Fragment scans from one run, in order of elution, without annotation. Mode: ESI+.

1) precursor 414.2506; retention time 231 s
107.088;47
111.040;44
115.073;44
120.124;41
123.120;38
134.108;46
135.115;37
158.108;46
162.104;50
177.083;36
183.036;42
205.158;91
207.175;33
233.108;39
241.063;50
256.124;59
273.005;37
273.176;34
274.213;39
279.193;36
290.245;51
300.207;35
303.062;50
304.222;100
323.142;36
336.212;76
340.088;35
357.182;44
371.230;47
373.225;41
381.169;43
385.694;37
386.143;41
392.174;51
411.206;37
411.314;45

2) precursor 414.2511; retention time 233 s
143.088;42
149.078;52
162.092;52
171.105;51
199.069;45
211.110;46
217.127;54
224.068;44
231.142;46
239.144;58
248.154;49
274.211;100
285.087;54
302.093;43
309.139;45
318.897;43
329.187;48
334.233;52
335.221;79
337.063;52
337.205;51
351.233;45
352.285;64
354.194;48
357.163;46
357.227;88
358.161;52
363.271;65
365.178;43
371.177;43
371.230;53
377.962;42
380.652;73
411.222;52
412.222;73
412.247;91

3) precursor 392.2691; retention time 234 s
74.977;10
91.056;9
132.994;10
133.102;9
136.072;20
136.974;11
137.061;34
151.038;9
154.090;16
155.930;9
181.141;11
182.110;11
193.945;9
204.112;10
209.093;12
223.133;13
250.214;9
259.219;9
273.162;9
298.206;8
320.142;9
327.171;9
332.906;9
340.370;13
348.195;9
353.168;11
355.104;8
355.794;9
360.254;100
361.259;8
362.264;10
363.282;9
369.178;8
369.202;12
389.237;8
390.151;9

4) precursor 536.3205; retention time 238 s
114.093;4
133.100;5
179.104;4
192.046;4
196.103;8
201.123;4
207.083;4
210.142;8
217.121;5
220.114;5
277.698;4
278.209;100
279.213;47
294.052;5
295.227;5
309.180;5
335.224;5
348.115;5
348.188;6
349.196;7
354.869;5
357.178;4
366.222;8
387.223;6
394.116;4
405.234;13
409.233;4
410.733;4
419.247;4
434.234;4
462.263;5
478.696;4
487.261;5
516.201;5
519.294;4
534.309;5

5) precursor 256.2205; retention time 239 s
91.055;7
101.076;6
109.029;8
109.066;7
109.103;15
114.091;6
119.061;7
119.087;14
121.099;6
123.115;13
125.098;6
126.084;8
133.101;23
139.110;6
140.144;6
142.121;12
143.142;6
147.117;15
149.129;7
154.129;9
156.092;6
161.133;6
163.148;7
165.163;22
166.168;7
179.175;9
180.187;7
185.966;7
189.163;52
190.160;12
202.189;6
207.174;40
208.177;8
224.199;100
225.206;26
226.116;6

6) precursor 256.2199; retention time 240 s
84.895;9
91.047;6
95.085;8
97.104;8
98.095;7
99.083;8
100.984;6
105.071;8
109.103;30
111.115;7
111.979;7
112.076;7
115.073;6
123.113;23
125.094;7
133.100;26
135.119;7
140.108;13
143.143;7
147.119;14
149.136;11
154.122;10
161.129;8
165.160;19
189.163;55
190.171;14
206.196;7
207.172;30
219.208;13
224.200;100
225.202;21
228.087;7
235.123;6
245.137;7
251.959;7
254.137;6

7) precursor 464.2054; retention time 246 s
125.094;62
127.080;53
134.999;54
155.042;53
169.088;48
178.042;47
180.069;58
185.033;59
191.073;46
195.142;50
204.064;53
208.268;48
224.085;48
259.168;80
266.188;50
270.007;49
275.203;59
287.120;45
305.172;52
312.107;49
326.243;60
328.029;51
330.901;65
331.020;63
338.130;46
343.082;66
365.193;45
399.309;48
402.700;51
404.880;54
406.977;48
411.289;55
443.293;53
444.299;46
460.760;52
462.202;100

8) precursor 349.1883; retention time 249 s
109.100;27
120.926;25
123.102;36
125.095;30
133.086;43
142.078;24
144.109;32
145.095;30
155.111;37
169.101;27
193.118;27
194.129;31
210.913;31
219.211;30
229.097;43
241.035;33
250.939;26
271.137;35
272.072;27
277.022;28
277.214;41
279.100;34
279.243;25
280.925;25
286.221;27
293.172;27
303.230;48
306.283;26
311.077;26
315.124;27
331.264;29
339.179;28
342.165;26
346.308;36
347.172;42
347.220;100

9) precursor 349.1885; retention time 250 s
103.985;42
105.071;45
107.897;41
111.042;48
127.111;43
132.983;42
154.052;42
167.109;50
179.138;49
179.906;44
191.115;41
225.225;38
249.058;38
249.152;46
251.132;49
256.902;42
261.140;70
261.220;51
262.928;41
269.197;43
269.913;54
271.167;52
273.180;47
274.151;44
289.869;43
292.239;38
301.892;47
302.910;51
303.234;89
308.684;38
309.139;50
318.240;77
319.247;45
336.731;42
347.181;69
347.222;100

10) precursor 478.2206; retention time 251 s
127.109;34
135.010;40
163.043;32
165.090;40
169.101;31
175.075;37
183.094;32
212.123;38
217.085;36
244.284;44
251.141;35
274.216;32
277.148;32
277.973;32
293.209;34
298.925;50
318.958;43
329.187;38
340.124;35
355.262;33
365.171;39
381.028;42
381.238;33
389.097;36
392.162;43
394.218;35
404.728;37
407.271;31
420.842;36
422.313;46
434.141;38
459.286;34
459.317;53
460.225;31
474.039;34
476.214;100

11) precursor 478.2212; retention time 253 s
97.065;27
154.084;32
164.066;25
185.131;27
208.113;27
216.098;29
231.136;25
233.092;34
238.050;26
245.100;31
248.969;26
258.071;34
271.061;26
272.137;29
274.177;29
275.137;34
276.946;26
300.155;29
313.877;25
315.091;36
333.720;34
335.019;32
345.949;28
367.159;24
372.145;30
392.028;38
435.175;26
453.233;26
459.296;47
466.443;27
468.246;27
469.767;26
475.262;38
476.215;100
476.297;47
476.380;32

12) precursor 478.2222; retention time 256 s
476.219;100

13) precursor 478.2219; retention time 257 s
475.234;100

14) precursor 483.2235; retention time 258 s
115.082;3
166.046;4
180.061;4
188.078;4
208.096;3
209.125;3
237.145;4
239.176;3
247.192;5
249.133;4
254.982;3
257.112;4
258.004;4
265.143;3
272.069;3
289.188;3
297.090;3
301.190;3
360.254;3
368.193;5
379.240;3
383.187;3
386.957;5
400.857;3
408.803;3
441.313;3
460.197;3
466.224;3
475.210;4
479.242;3
479.742;3
480.158;3
480.231;100
481.236;53

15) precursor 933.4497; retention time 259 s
172.115;2
273.140;3
285.137;3
318.184;2
331.242;3
363.124;3
363.215;3
406.211;3
442.271;3
451.701;3
456.864;3
458.721;3
478.234;100
478.300;3
479.236;28
479.328;3
480.230;34
480.326;3
481.137;3
481.235;18
482.236;4
524.241;3
553.743;3
558.217;3
576.147;3
621.816;2
624.136;2
640.179;3
675.725;3
758.344;3
808.419;3
836.168;3
837.256;3

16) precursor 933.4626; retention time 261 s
95.118;5
131.048;4
167.114;6
237.135;4
290.272;3
359.220;4
363.216;3
417.895;4
440.928;7
453.912;5
469.409;5
478.233;100
479.234;46
480.229;42
481.237;7
482.239;5
491.188;4
497.267;4
508.223;4
522.274;4
524.058;4
604.717;4
659.075;4
671.277;4
722.150;4
735.152;4
745.713;3
766.053;4
772.390;4
802.425;3
806.264;4
837.745;4
859.330;3
879.489;4
889.154;4

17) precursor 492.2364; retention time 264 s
147.046;39
161.094;45
165.121;39
167.073;44
181.171;38
183.140;41
207.169;48
221.119;46
223.085;44
238.019;40
262.173;39
288.944;51
295.022;38
305.162;39
340.885;51
341.065;40
376.245;60
379.189;40
402.234;40
423.033;49
432.237;46
440.243;43
445.176;41
451.176;40
451.248;41
457.285;100
460.175;39
460.551;46
471.140;49
471.697;48
476.352;39
481.793;44
483.682;40
488.052;40
489.257;56
489.291;41

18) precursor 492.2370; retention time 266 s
127.113;40
133.983;40
156.966;46
167.145;49
173.132;39
207.069;49
217.159;49
230.948;45
231.093;42
235.013;48
245.190;46
277.091;48
288.925;92
323.155;44
332.242;41
360.375;51
367.227;45
369.401;53
375.909;43
378.461;42
386.827;41
402.225;39
416.155;41
425.185;43
434.055;41
440.202;100
444.228;52
448.795;42
449.048;56
458.699;41
459.270;43
472.316;40
485.698;58
489.225;41
489.313;43
490.229;94

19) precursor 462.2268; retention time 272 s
101.006;74
121.074;76
140.840;96
147.063;56
155.024;60
159.052;69
203.047;56
206.102;71
256.902;57
260.944;57
271.196;71
272.151;58
278.126;69
314.114;72
329.834;74
330.894;57
344.880;65
347.205;72
360.209;67
368.995;72
374.244;74
378.333;74
401.200;81
404.980;61
409.209;100
424.340;68
425.296;72
427.219;68
427.249;69
428.248;60
429.221;60
446.685;78
447.127;76
457.732;57
459.259;75
460.229;60

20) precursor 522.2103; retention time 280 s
137.097;33
168.021;36
196.931;34
241.053;29
245.115;34
250.024;42
251.024;29
252.018;28
252.040;30
270.128;57
272.083;34
273.089;46
292.054;28
300.068;36
307.059;67
308.064;29
309.049;70
310.052;30
321.907;29
331.165;28
339.051;51
348.057;89
349.060;54
350.050;64
351.080;30
409.208;33
434.307;30
458.169;30
459.201;29
468.952;35
472.183;33
474.196;37
504.212;54
505.211;35
505.261;34
520.185;100

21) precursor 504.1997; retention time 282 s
121.061;47
135.082;53
137.130;47
143.145;57
154.027;54
158.125;52
159.125;50
162.030;55
177.057;65
179.133;49
184.033;48
190.098;48
194.092;52
214.039;84
215.029;71
228.044;100
251.134;54
268.130;57
270.069;52
312.837;48
324.193;56
325.101;53
326.092;91
350.659;48
362.079;53
390.071;58
392.075;51
393.076;55
405.208;67
410.018;48
420.278;48
436.204;91
455.002;56
465.159;61
484.321;48
487.314;47

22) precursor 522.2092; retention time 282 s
116.072;46
148.010;33
167.114;37
183.075;29
204.024;29
242.074;31
243.997;29
248.056;32
252.021;61
270.157;34
271.084;27
272.087;90
306.049;31
306.143;37
307.060;95
307.181;28
309.050;34
309.082;27
325.068;29
339.047;31
348.053;63
350.056;100
363.077;33
364.075;31
367.189;31
413.107;32
436.101;29
459.270;33
471.490;41
490.197;37
504.147;30
504.291;29
505.215;46
505.928;41
520.181;56
520.235;30

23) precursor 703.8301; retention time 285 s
137.057;5
165.054;9
182.082;8
190.166;5
200.045;5
201.026;6
201.047;6
274.218;13
275.221;6
294.172;7
342.147;5
388.249;9
389.258;6
424.223;35
425.223;14
426.221;13
432.194;15
434.178;5
438.172;17
439.172;7
440.163;15
456.251;14
458.230;5
459.225;6
462.171;6
475.224;100
475.725;67
476.223;77
476.723;46
477.219;25
477.727;14
478.222;8
478.720;6
494.198;20
496.196;7
498.205;6

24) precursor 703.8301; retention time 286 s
182.079;5
200.048;5
206.191;4
294.170;7
388.248;8
402.178;4
420.152;4
420.278;5
424.227;38
425.232;8
426.223;14
427.224;9
432.198;10
433.198;6
434.197;5
436.209;4
438.170;25
439.168;9
440.171;9
441.168;4
456.188;6
456.249;20
457.250;6
458.232;11
460.324;4
475.224;100
475.725;62
476.224;93
476.725;44
477.221;29
477.724;15
478.225;12
480.227;4
494.194;19
496.190;8
497.197;6

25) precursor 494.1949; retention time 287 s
149.126;12
245.087;10
248.206;18
289.164;18
329.656;17
355.656;10
386.224;12
437.099;10
445.730;12
457.314;12
472.190;14
491.209;15
491.297;11
492.039;14
492.246;100
492.346;11

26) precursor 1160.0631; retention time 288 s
424.225;5
434.198;2
438.166;2
456.250;12
457.251;3
458.245;4
475.225;100
475.726;53
476.224;74
476.724;35
477.222;25
477.722;14
478.224;3
478.724;3
480.221;3
494.195;7
495.203;3
496.199;3
510.177;3
702.847;21
703.349;23
703.844;32
704.347;22
704.846;17
705.345;10
705.838;7
706.825;2
710.840;3
711.839;2
930.464;2
930.968;3
931.464;5
931.976;6
932.458;3
932.962;3

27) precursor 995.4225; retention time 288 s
256.006;4
342.190;5
360.163;6
374.200;5
410.175;7
420.165;5
424.181;5
432.194;43
433.199;12
434.195;12
437.757;4
438.171;74
439.174;18
440.167;23
441.173;9
448.210;4
456.182;6
458.178;5
477.189;7
478.233;69
479.235;15
480.220;5
494.198;42
495.203;19
496.190;23
497.205;6
498.200;4
540.203;100
541.207;32
542.200;34
543.201;17
544.198;7
546.220;5
647.334;4
950.432;4
995.416;5

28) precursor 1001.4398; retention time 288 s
227.000;2
307.059;2
372.440;2
425.226;2
432.193;6
434.193;10
436.193;4
438.172;6
439.179;3
440.172;5
441.176;3
444.152;2
478.232;100
479.234;28
479.307;2
480.229;49
481.231;10
482.232;4
494.197;5
495.191;3
496.195;7
497.200;2
498.197;3
510.177;2
540.201;8
541.208;8
542.201;22
543.198;6
544.202;3
546.146;5
546.219;9
547.220;4
548.165;3
548.220;6
775.303;2

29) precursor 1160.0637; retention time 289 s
424.224;4
427.233;2
438.169;2
440.173;3
456.250;10
457.253;4
458.250;7
475.226;100
475.727;49
476.225;88
476.724;67
477.224;27
477.723;10
478.230;9
479.714;2
483.207;4
483.717;3
494.197;7
495.204;3
496.195;3
510.172;2
702.845;22
703.348;17
703.845;35
704.347;19
704.845;18
705.346;10
705.848;8
706.346;5
707.363;3
709.844;3
710.830;3
711.337;3
931.473;5
932.465;7
932.968;4

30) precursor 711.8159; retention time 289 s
133.100;13
165.053;13
183.070;15
191.112;12
218.054;14
257.102;12
278.110;18
296.151;12
388.244;15
389.259;17
420.275;14
424.225;73
425.163;13
425.229;20
426.222;42
427.230;14
455.241;18
456.250;34
457.257;14
458.251;20
460.131;14
467.213;13
474.194;19
477.210;16
480.146;15
482.169;18
482.221;28
483.207;86
483.714;62
484.210;100
484.265;14
484.714;33
485.214;21
510.174;23
512.170;14
711.825;17

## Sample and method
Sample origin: Cyanobacteria
Mass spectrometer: maXis
Preparation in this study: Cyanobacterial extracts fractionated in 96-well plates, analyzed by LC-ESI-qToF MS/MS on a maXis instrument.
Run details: method: LC-ESI-qToF MS/MS, maXis
Title: Cyanobacteria
